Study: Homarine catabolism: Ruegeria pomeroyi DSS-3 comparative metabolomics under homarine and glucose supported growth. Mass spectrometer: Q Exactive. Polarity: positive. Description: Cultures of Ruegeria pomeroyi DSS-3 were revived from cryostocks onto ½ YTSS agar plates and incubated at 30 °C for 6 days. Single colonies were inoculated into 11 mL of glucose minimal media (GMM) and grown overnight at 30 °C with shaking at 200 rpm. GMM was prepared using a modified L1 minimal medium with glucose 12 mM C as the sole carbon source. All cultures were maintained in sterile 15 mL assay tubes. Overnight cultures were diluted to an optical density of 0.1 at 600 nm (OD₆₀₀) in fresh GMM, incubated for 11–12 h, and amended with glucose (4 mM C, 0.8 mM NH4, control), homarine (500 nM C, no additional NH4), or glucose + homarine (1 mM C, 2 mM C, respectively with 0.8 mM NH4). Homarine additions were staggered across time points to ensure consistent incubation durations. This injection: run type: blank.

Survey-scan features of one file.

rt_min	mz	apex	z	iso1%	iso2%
13.19	163.0329	4.2e4	-	-	-
13.19	359.9098	1.6e4	-	-	-
13.21	315.9205	3.1e4	-	-	-
13.22	198.9497	2.8e4	-	-	-
13.24	202.9220	6.0e4	-	-	-
13.25	62.9825	1.6e5	-	-	-
13.25	122.0065	8.7e4	-	-	-
13.25	234.9178	3.9e4	-	-	-
13.25	197.1224	2.3e4	-	-	-
13.25	161.9989	2.1e4	-	-	-
13.27	140.9591	5.3e4	-	-	-
13.27	106.9720	1.8e4	-	-	-
13.27	316.8590	1.5e4	-	-	-
13.27	436.8528	1.5e4	-	-	-
13.27	299.9089	1.4e4	-	-	-
13.27	103.0507	1.4e4	-	-	-
13.29	124.0040	2.0e4	-	-	-
13.29	375.8869	1.6e4	-	-	-
13.30	203.9557	6.4e4	-	-	-
13.30	316.9540	2.3e4	-	-	-
13.30	268.8934	2.3e4	-	-	-
13.32	280.8995	1.9e4	-	-	-
13.35	195.9744	1.7e4	-	-	-
13.37	143.0108	1.9e4	-	-	-
13.38	258.9164	1.8e4	-	-	-
13.40	250.8917	1.7e4	-	-	-
13.42	78.9563	5.8e4	-	-	-
13.42	299.9427	4.9e4	-	-	-
13.42	226.9365	1.5e4	-	-	-
13.43	168.9460	5.2e4	-	-	-
13.43	160.9014	2.0e4	-	-	-
13.43	184.9200	1.8e4	-	-	-
13.45	186.9441	6.7e4	-	-	-
13.45	165.0707	3.2e4	-	-	-
13.46	138.0914	6.6e4	-	-	-
13.46	136.9499	2.1e4	-	-	-
13.46	218.8956	1.8e4	-	-	-
13.48	146.9256	1.6e4	-	-	-
13.50	141.0004	5.4e4	-	-	-
13.50	120.9725	5.2e4	-	-	-
13.50	162.9291	4.9e4	-	-	-
13.51	114.5587	1.6e4	-	-	-
13.53	179.0353	1.5e4	-	-	-
13.54	413.0144	4.3e4	-	-	-
13.56	60.0582	1.6e5	-	-	-
13.56	469.0101	3.5e4	-	-	-
13.56	368.0534	2.1e4	-	-	-
13.58	391.0323	1.2e5	1	11	-
13.58	447.0277	3.4e4	-	-	-
13.58	197.0085	3.2e4	-	-	-
13.58	142.0517	2.0e4	-	-	-
13.58	490.9917	1.8e4	-	-	-
13.58	123.0073	1.8e4	-	-	-
13.59	157.0420	3.3e4	-	-	-
13.64	141.0509	1.2e5	-	-	-
13.64	217.9698	7.3e4	-	-	-
13.64	181.0478	2.4e4	-	-	-
13.64	239.9517	2.1e4	-	-	-
13.66	233.9437	1.9e4	-	-	-
13.66	258.9964	1.7e4	-	-	-
13.69	283.0190	1.5e4	-	-	-
13.74	126.0664	1.6e5	-	-	-
13.74	112.0873	1.5e5	-	-	-
13.74	114.0665	1.4e5	-	-	-
13.74	122.0715	1.4e5	-	-	-
13.74	129.1024	1.3e5	-	-	-
13.74	145.0972	1.3e5	-	-	-
13.74	100.0874	1.2e5	-	-	-
13.74	86.0606	1.1e5	-	-	-
13.74	124.0871	1.1e5	-	-	-
13.74	76.0764	1.1e5	-	-	-
13.74	89.0351	1.1e5	-	-	-
13.74	109.0764	1.1e5	-	-	-
13.74	111.0556	1.1e5	-	-	-
13.74	100.0510	1.0e5	-	-	-
13.74	129.0660	1.0e5	-	-	-
13.74	156.0768	9.2e4	-	-	-
13.74	147.0765	9.2e4	-	-	-
13.74	125.0711	8.9e4	-	-	-
13.74	91.0508	8.9e4	-	-	-
13.74	99.0921	8.5e4	-	-	-
13.74	103.0507	8.2e4	-	-	-
13.74	138.0662	8.2e4	-	-	-
13.74	110.0716	7.9e4	-	-	-
13.74	113.1077	7.2e4	-	-	-
13.74	108.0562	7.1e4	-	-	-
13.74	127.0504	6.9e4	-	-	-
13.74	112.0509	6.8e4	-	-	-
13.74	136.0869	6.5e4	-	-	-
13.74	133.0608	6.2e4	-	-	-
13.74	115.0505	6.2e4	-	-	-
13.74	132.0769	6.1e4	-	-	-
13.74	152.0819	6.0e4	-	-	-
13.74	85.0402	5.9e4	-	-	-
13.74	119.0824	5.8e4	-	-	-
13.74	88.0512	5.6e4	-	-	-
13.74	150.1027	4.8e4	-	-	-
13.74	130.0612	4.2e4	-	-	-
13.74	96.0561	3.8e4	-	-	-
13.74	84.0450	3.5e4	-	-	-
13.74	139.0867	3.5e4	-	-	-
13.74	92.0712	3.4e4	-	-	-
13.74	127.0616	3.4e4	-	-	-
13.74	170.1288	3.3e4	-	-	-
13.74	112.0760	2.9e4	-	-	-
13.74	72.0451	2.6e4	-	-	-
13.74	102.0554	2.6e4	-	-	-
13.74	153.0772	2.6e4	-	-	-
13.74	195.1227	2.5e4	-	-	-
13.74	114.0553	2.1e4	-	-	-
13.78	96.9578	3.2e4	-	-	-
13.79	143.0485	2.0e4	-	-	-
13.84	338.8855	1.6e4	-	-	-
13.86	180.8944	6.5e4	-	-	-
13.86	82.0144	2.0e4	-	-	-
13.86	379.8996	1.7e4	-	-	-
13.88	223.9450	4.2e4	-	-	-
13.88	204.9129	3.7e4	-	-	-
13.88	157.0737	2.1e4	-	-	-
13.89	224.9791	7.6e4	-	-	-
13.89	240.9569	4.8e4	-	-	-
13.89	284.8697	4.0e4	-	-	-
13.89	239.9228	3.7e4	-	-	-
13.89	222.9112	2.4e4	-	-	-
13.89	303.9018	1.9e4	-	-	-
13.89	319.8792	1.7e4	-	-	-
13.89	460.8149	1.6e4	-	-	-
13.91	338.9239	3.6e4	-	-	-
13.91	148.0604	3.1e4	-	-	-
13.91	340.0809	1.5e4	-	-	-
13.92	183.9652	1.2e5	-	-	-
13.92	158.9125	6.3e4	-	-	-
13.92	382.8371	5.1e4	-	-	-
13.92	340.8653	3.3e4	-	-	-
13.92	270.1481	2.3e4	-	-	-
13.92	264.8837	2.2e4	-	-	-
13.92	417.8458	1.9e4	-	-	-
13.92	300.8436	1.6e4	-	-	-
13.94	278.8618	6.6e4	-	-	-
13.94	220.9158	6.1e4	-	-	-
13.94	297.8974	2.5e4	-	-	-
13.94	377.8817	2.4e4	-	-	-
13.94	398.8114	1.8e4	-	-	-
13.94	281.9198	1.6e4	-	-	-
13.96	322.9465	4.1e4	-	-	-
13.96	240.9059	2.8e4	-	-	-
13.96	236.8897	1.7e4	-	-	-
13.96	354.0262	1.4e4	-	-	-
13.97	148.1059	7.1e4	-	-	-
13.97	401.8692	2.3e4	-	-	-
13.97	273.9064	1.7e4	-	-	-
13.99	60.0582	1.7e5	-	-	-
13.99	257.9324	9.4e4	-	-	-
13.99	94.0456	7.0e4	-	-	-
13.99	412.8910	2.3e4	-	-	-
13.99	486.8580	2.2e4	-	-	-
13.99	261.9424	1.8e4	-	-	-
13.99	722.8624	1.6e4	-	-	-
13.99	450.9037	1.5e4	-	-	-
13.99	491.8128	1.5e4	-	-	-
13.99	144.9344	1.4e4	-	-	-
14.01	396.9138	4.0e4	-	-	-
14.01	470.8809	3.6e4	-	-	-
14.01	487.9203	3.1e4	-	-	-
14.01	475.8364	2.1e4	-	-	-
14.01	492.8757	2.0e4	-	-	-
14.01	607.8689	1.6e4	-	-	-
14.02	372.9263	3.7e4	-	-	-
14.02	717.9078	1.9e4	-	-	-
14.04	215.0809	1.4e5	-	-	-
14.04	141.0004	7.8e4	-	-	-
14.05	602.9145	2.8e4	-	-	-
14.05	601.8519	2.0e4	-	-	-
14.05	111.0808	1.6e4	-	-	-
14.07	259.0982	2.0e4	-	-	-
14.07	585.8748	1.7e4	-	-	-
14.07	108.0578	1.6e4	-	-	-
14.09	229.1991	3.8e4	-	-	-
14.09	186.9558	3.1e4	-	-	-
14.09	700.8685	1.7e4	-	-	-
14.14	177.0452	2.5e4	-	-	-
14.14	104.0373	1.6e4	-	-	-
14.15	95.0443	1.5e4	-	-	-
14.17	882.9640	1.6e4	-	-	-
14.17	256.2271	1.6e4	-	-	-
14.18	140.0818	1.6e5	-	-	-
14.18	85.0766	1.6e5	-	-	-
14.18	111.0920	1.6e5	-	-	-
14.18	117.1025	1.6e5	-	-	-
14.18	112.0872	1.3e5	-	-	-
14.18	126.0663	1.2e5	-	-	-
14.18	127.0867	1.2e5	-	-	-
14.18	122.0714	1.1e5	-	-	-
14.18	129.1023	1.1e5	-	-	-
14.18	89.0351	1.1e5	-	-	-
14.18	100.0873	1.1e5	-	-	-
14.18	114.0665	1.0e5	-	-	-
14.18	76.0764	9.7e4	-	-	-
14.18	129.0659	9.2e4	-	-	-
14.18	124.0870	8.5e4	-	-	-
